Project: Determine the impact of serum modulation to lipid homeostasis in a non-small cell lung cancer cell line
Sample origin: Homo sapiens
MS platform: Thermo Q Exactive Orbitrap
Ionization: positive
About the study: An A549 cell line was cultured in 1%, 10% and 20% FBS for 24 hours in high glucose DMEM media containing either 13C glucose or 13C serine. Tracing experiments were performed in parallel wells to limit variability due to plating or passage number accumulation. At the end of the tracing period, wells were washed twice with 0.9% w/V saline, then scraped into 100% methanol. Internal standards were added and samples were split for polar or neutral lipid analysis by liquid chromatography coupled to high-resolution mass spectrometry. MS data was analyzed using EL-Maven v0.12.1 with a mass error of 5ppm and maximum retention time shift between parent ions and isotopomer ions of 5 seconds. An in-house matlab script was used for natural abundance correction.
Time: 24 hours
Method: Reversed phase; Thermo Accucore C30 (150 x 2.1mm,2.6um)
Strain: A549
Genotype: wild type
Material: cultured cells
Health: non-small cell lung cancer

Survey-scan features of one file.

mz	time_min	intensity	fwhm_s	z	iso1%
1168.322	23.69	2.9e5	7	2	77
955.771	23.69	2.6e5	6	-	-
886.786	23.70	1.4e5	17	-	-
941.794	23.70	1.4e5	5	-	-
945.729	23.70	1.3e5	6	-	-
908.234	23.70	1.2e5	20	-	-
906.750	23.70	4.7e5	11	1	61
948.740	23.70	3.3e5	8	1	62
942.797	23.70	2.0e5	5	-	-
590.228	23.70	1.2e5	15	-	-
892.805	23.70	1.1e5	7	-	-
944.806	23.70	1.1e5	5	-	-
654.544	23.70	1.0e5	5	-	-
929.757	23.71	4.6e5	7	-	-
1167.823	23.71	3.8e5	6	-	-
938.785	23.71	3.3e5	6	1	51
943.863	23.71	2.9e5	7	1	43
952.754	23.71	1.3e5	5	-	-
969.839	23.71	1.3e5	13	-	-
895.815	23.71	1.1e5	8	-	-
903.740	23.72	2.4e5	9	1	82
963.819	23.72	1.2e5	5	-	-
714.601	23.72	1.1e5	4	-	-
965.826	23.73	6.6e5	8	1	60
872.769	23.73	5.4e5	7	1	59
688.586	23.73	1.1e5	5	-	-
918.852	23.74	2.5e5	7	-	-
968.837	23.74	1.9e5	10	-	-
964.823	23.74	1.4e5	3	-	-
945.869	23.74	1.2e5	6	-	-
879.741	23.75	3.0e5	16	1	67
606.544	23.75	2.1e5	11	1	58
916.784	23.75	1.3e5	5	-	-
915.842	23.76	6.5e5	7	1	58
919.855	23.76	3.2e5	7	1	54
912.771	23.76	2.0e5	9	1	63
962.817	23.76	1.9e5	7	-	-
956.805	23.76	1.6e5	5	-	-
481.156	23.76	1.2e5	149	-	-
1314.312	23.76	1.1e5	3	-	-
